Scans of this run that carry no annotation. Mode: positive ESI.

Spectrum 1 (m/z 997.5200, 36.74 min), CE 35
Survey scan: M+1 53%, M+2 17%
strong (>30%): 867.5107 866.5090 657.4500 570.4392 569.3999
medium (5-30%): 982.5289 981.4775 980.4512 865.4810 849.5291 848.4233 786.3666 753.4260 658.3825 656.4155 571.3960 553.4360
weak (<5%): 838.4194 787.3656 761.6223 754.5203 752.4979 734.4064 552.3505 526.3187 525.4301 524.3315 438.3665

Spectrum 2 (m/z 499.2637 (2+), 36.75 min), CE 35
strong (>30%): 866.5019 865.5638 753.4616 570.4011 569.4278 429.2099
medium (5-30%): 867.4948 848.4883 752.4032 657.4736 656.4671 571.4133 490.7189 472.3337 430.2508 246.1817
weak (<5%): 786.4129 785.4146 754.4768 527.3318 526.3293 491.4882 473.3910 433.6884 431.2101 411.3519 342.1275 213.1051

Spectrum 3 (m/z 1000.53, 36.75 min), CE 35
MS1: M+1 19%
strong (>30%): 868.5463 867.5220 658.3848 571.3594 570.4106
medium (5-30%): 983.5046 982.5632 981.5201 866.6348 865.6404 850.5344 849.5204 848.6378 787.4139 754.4800 753.4279 659.4525 657.4057 656.4513 572.4781 569.4247 554.4460 525.3588
weak (<5%): 788.3850 735.4500 553.3176 526.2980 524.4572

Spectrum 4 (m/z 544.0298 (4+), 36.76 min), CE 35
strong (>30%): 637.9850
medium (5-30%): 1998.4226 595.0672 263.2230
weak (<5%): 1999.3704 1996.8988 1996.0989 1994.8793 1991.0133 1983.4055 1982.2507 1965.5778 1958.6105 1955.5304 1936.1051 670.3790 639.1910 599.4637 503.2320

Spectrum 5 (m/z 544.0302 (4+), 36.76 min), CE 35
strong (>30%): 637.8924
medium (5-30%): 1964.1151 670.2521 594.9236 263.1700
weak (<5%): 1999.3527 1992.0004 1990.7030 1979.1852 1969.9070 1959.3444 1951.8007 1944.6447 1939.9552 1926.6764 1900.6604 638.6169 631.8480 628.5886 599.3487 503.1518 475.1326

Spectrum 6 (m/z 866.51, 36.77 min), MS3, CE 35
strong (>30%): 848.5343
medium (5-30%): 847.4002 838.3399 779.5206 753.5880 735.3900 734.5093 733.3550 682.4147 650.4470 537.4290 536.4282
weak (<5%): 830.6036 821.5046 769.4478 761.2974 732.4927 719.4664 653.4224 649.4144 636.4879 624.3571 606.5519 525.4898 522.2512 455.4422 438.4350 437.2831

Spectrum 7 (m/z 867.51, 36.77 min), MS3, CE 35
strong (>30%): 849.6179
medium (5-30%): 848.4908 839.2296 831.5087 762.2308 738.4677 736.4100 734.5506 651.4490 650.4412 538.5176 439.3488
weak (<5%): 821.6722 780.7194 754.5819 735.5402 733.5501 732.8183 720.5328 655.5327 625.6282 623.2766 607.3815 606.3362 605.4048 537.4204 523.8031 437.4479

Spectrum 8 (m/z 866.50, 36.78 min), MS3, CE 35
strong (>30%): 848.5384 847.9294
medium (5-30%): 838.5432 830.5082 821.5295 753.4871 735.3665 733.3971 732.3303 719.4030 650.5634 649.7746 624.5667 606.4113 537.5447 437.4372
weak (<5%): 822.6213 820.7077 779.5108 761.4341 737.4057 734.3728 654.5864 648.9871 438.1081 410.2974 409.2678 324.3840

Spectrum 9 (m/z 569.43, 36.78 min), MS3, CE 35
strong (>30%): 552.3279
medium (5-30%): 553.4321 472.2223 455.4090 437.3631 409.3716 324.2927
weak (<5%): 534.5361 439.2744 438.3849 410.3833 340.0688

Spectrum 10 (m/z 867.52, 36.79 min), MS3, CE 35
strong (>30%): 849.6968
medium (5-30%): 848.8392 847.8746 839.7427 738.5582 736.4671 734.3475 718.6357 688.6102 651.7093 649.9847 645.2098 607.3915 606.5152 538.4736 537.5944 536.3720 438.4807 413.3058
weak (<5%): 822.3062 805.3372 779.7633 764.5488 668.5593 654.4197 526.6212 439.4001 324.4446

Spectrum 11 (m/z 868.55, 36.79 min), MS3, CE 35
strong (>30%): 850.5734
medium (5-30%): 849.7501 840.5832 832.5232 822.4903 763.2939 755.2973 739.5600 735.3745 733.3628 719.5892 684.3675 652.4273 651.5715 650.5618
weak (<5%): 848.6766 838.9365 823.7227 779.5378 738.5923 659.3896 635.6674 622.4922 538.4146 509.3173 457.3647 442.2527 440.2928

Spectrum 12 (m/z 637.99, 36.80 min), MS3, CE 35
strong (>30%): 628.6567 599.7193 570.5519
medium (5-30%): 622.4979 598.8727 594.8401 571.2100 566.4800 564.6918 498.5250
weak (<5%): 620.3378 617.4260 612.5341 604.7531 595.6204 594.0543 585.8355 567.2031 562.3076 556.6801 551.4607 541.7748 521.4703 480.5991 477.6085 401.4351 376.8049 216.9829

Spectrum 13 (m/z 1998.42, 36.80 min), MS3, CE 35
strong (>30%): 1996.2029 1977.7100 1929.5596
medium (5-30%): 1993.9761 1990.8025 1989.7058 1984.8386 1980.9241 1974.0459 1973.0586 1972.1531 1958.0281 1950.8293 1947.3638 1937.9800 1935.9326 1916.7710 1913.7246 1911.5637 1904.0925 1890.3081 1861.5286 1807.9568 1747.1191 1742.7297
weak (<5%): 1975.3943 1939.2639 1907.8618

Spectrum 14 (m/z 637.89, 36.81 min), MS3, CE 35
strong (>30%): 628.5531 599.1957 570.5475
medium (5-30%): 622.5349 617.3047 605.3000 594.6682 583.4703 571.6729 566.6589 564.5817 498.4702 477.1965
weak (<5%): 612.4702 600.0563 590.5381 588.6202 572.4087 561.1246 551.4770 547.0932 536.4744 521.5120 516.1179 500.3979 464.3085 245.1009 203.1495

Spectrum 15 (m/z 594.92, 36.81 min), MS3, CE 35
strong (>30%): 585.5910 527.4865
medium (5-30%): 569.9363 541.6389 540.5682 525.8843 499.0843 477.4240 463.1169 422.1706 415.4686 289.6007 238.9926 233.1587 203.0847
weak (<5%): 586.5110 542.4787 518.4819 175.2497

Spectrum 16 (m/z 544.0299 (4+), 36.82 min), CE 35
strong (>30%): 637.9855
medium (5-30%): 1975.2904 1955.2073 594.9185 263.1895
weak (<5%): 1994.3148 1988.8024 1986.5201 1981.5452 1978.8236 1973.1569 1964.9299 1840.5463 670.4222 639.1081 631.9429 599.4227 503.1424 475.1686

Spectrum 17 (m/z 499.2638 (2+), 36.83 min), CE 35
strong (>30%): 866.5515 865.6108 753.4109 570.4134 569.3877 429.2100
medium (5-30%): 867.5157 848.5649 786.4349 752.3906 657.4299 656.3331 571.4371 490.9587 490.1911 472.2748 433.6641 430.2575 342.1080 246.2255 213.0177
weak (<5%): 847.5081 785.4622 754.5148 527.4090 526.3882 473.4215 343.2245

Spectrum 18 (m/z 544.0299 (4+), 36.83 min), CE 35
strong (>30%): 637.9039
medium (5-30%): 1958.3043 594.8251 263.1551
weak (<5%): 1998.8414 1996.0343 1994.5104 1991.3309 1989.0565 1985.7133 1984.5204 1983.5626 1982.4750 1981.5118 1978.1962 1970.1711 1962.1477 1946.0032 1939.5084 1916.4709 1895.0652 1878.5963 670.3901 664.4700 638.6958 631.8733 599.3490 503.0034

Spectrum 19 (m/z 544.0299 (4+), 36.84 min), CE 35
strong (>30%): 638.0591
medium (5-30%): 594.8907 263.1277
weak (<5%): 1998.9601 1996.7552 1993.4540 1991.4420 1989.3553 1987.4060 1984.3669 1976.1803 1970.4396 1968.9110 1967.3395 1965.4762 1959.4139 1946.8966 1942.7548 1919.2435 1900.6813 1811.0114 670.7597 670.0090 631.8876 595.5367 503.0696

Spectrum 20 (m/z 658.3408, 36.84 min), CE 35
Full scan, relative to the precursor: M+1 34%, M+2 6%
strong (>30%): 414.2748 396.1939
medium (5-30%): 386.3005 379.1603 368.0823 351.0968 297.1531 252.1410 245.1645
weak (<5%): 645.6922 640.5455 639.9335 633.5073 617.9446 613.3912 511.3627 493.3994 378.1821 369.1640 358.3919 282.1574 255.0085 226.9101 223.1094

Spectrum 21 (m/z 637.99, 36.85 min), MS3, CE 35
strong (>30%): 628.7388 599.5875 570.5645
medium (5-30%): 622.6147 606.6456 605.0165 598.8273 594.6120 583.7867 566.5181 564.5026 477.6230
weak (<5%): 617.6009 608.6997 595.3428 589.2744 588.6015 585.6237 583.0555 572.3668 571.3426 563.4564 557.0732 547.4571 531.5148 498.4410 480.0514 412.5430

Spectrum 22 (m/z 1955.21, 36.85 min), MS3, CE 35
strong (>30%): 1937.2915 1932.4963 1913.0979 1891.4646
medium (5-30%): 1953.2031 1952.1199 1951.1765 1950.1880 1949.2834 1947.2537 1945.3381 1939.9587 1936.3728 1933.2656 1931.6672 1925.4685 1921.3728 1919.9519 1917.4192 1914.8464 1914.1018 1901.3704 1889.2393 1882.5251 1864.2769 1819.1201 1809.0947 1800.9646

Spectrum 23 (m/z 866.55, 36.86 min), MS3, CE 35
strong (>30%): 848.4621
medium (5-30%): 838.2952 821.5146 761.4544 737.7458 733.5118 732.8895 719.2986 650.4886
weak (<5%): 830.5522 779.5532 753.4393 752.6291 749.6467 735.5004 668.6805 664.4278 654.4360 649.7354 636.3107 606.5457 605.8624 537.3428 536.5300 438.3141 437.4629 411.2942 324.1063

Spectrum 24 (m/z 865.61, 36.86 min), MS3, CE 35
strong (>30%): 847.5276
medium (5-30%): 837.6463 829.2038 778.5936 736.5199 734.6291 732.4756 718.1487 649.3062 623.4449 605.6275 534.5258
weak (<5%): 835.6312 829.8280 819.7784 760.4135 721.0979 704.7171 681.3750 667.6369 635.2780 619.6093 536.5609 518.5870 504.6550 488.3568 437.4376 436.7948

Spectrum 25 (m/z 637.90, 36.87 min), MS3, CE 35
strong (>30%): 628.7125 599.3746 570.5462
medium (5-30%): 623.2201 622.5429 612.4944 594.2314 585.7496 566.4548 521.1739
weak (<5%): 629.4012 617.0338 615.1615 608.7762 604.9689 600.9514 595.2996 593.1329 580.6321 572.5826 571.8544 568.5175 564.5433 515.3052 498.8268 478.1278 441.3120 375.1591

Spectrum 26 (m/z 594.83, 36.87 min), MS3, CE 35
strong (>30%): 585.4525 527.3759
medium (5-30%): 582.4327 520.3376 477.4237 333.5770
weak (<5%): 347.1345 295.2721 217.1363

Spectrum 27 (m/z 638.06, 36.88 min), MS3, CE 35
strong (>30%): 628.5627 622.7150 599.3536 570.6671 564.5900
medium (5-30%): 612.4393 600.0959 594.8051 571.6634 566.7607 477.4987
weak (<5%): 629.4597 625.9419 618.2692 617.1689 606.8459 605.2278 589.5724 585.5082 583.7939 577.5284 574.5444 561.7621 557.6071 526.0522 498.2999 311.1270 226.0954

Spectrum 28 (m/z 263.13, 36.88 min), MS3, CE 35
strong (>30%): 217.1046 166.0607
medium (5-30%): 92.7221

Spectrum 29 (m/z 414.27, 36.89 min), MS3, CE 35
strong (>30%): 396.1634 386.2961
medium (5-30%): 379.0976 368.0826 351.1108 297.0579 240.1829
weak (<5%): 369.1811 329.3415 315.2965 301.4704 258.1949

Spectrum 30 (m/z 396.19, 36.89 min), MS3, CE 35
strong (>30%): 379.0409 368.1182 351.3083 297.1935 296.5205
medium (5-30%): 350.6303 252.2343
weak (<5%): 311.4720 291.4524 280.0450 237.0222

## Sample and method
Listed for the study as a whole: food metagenome, blank sample
MS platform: LTQ-FT (Thermo Fisher Scientific)
Sample: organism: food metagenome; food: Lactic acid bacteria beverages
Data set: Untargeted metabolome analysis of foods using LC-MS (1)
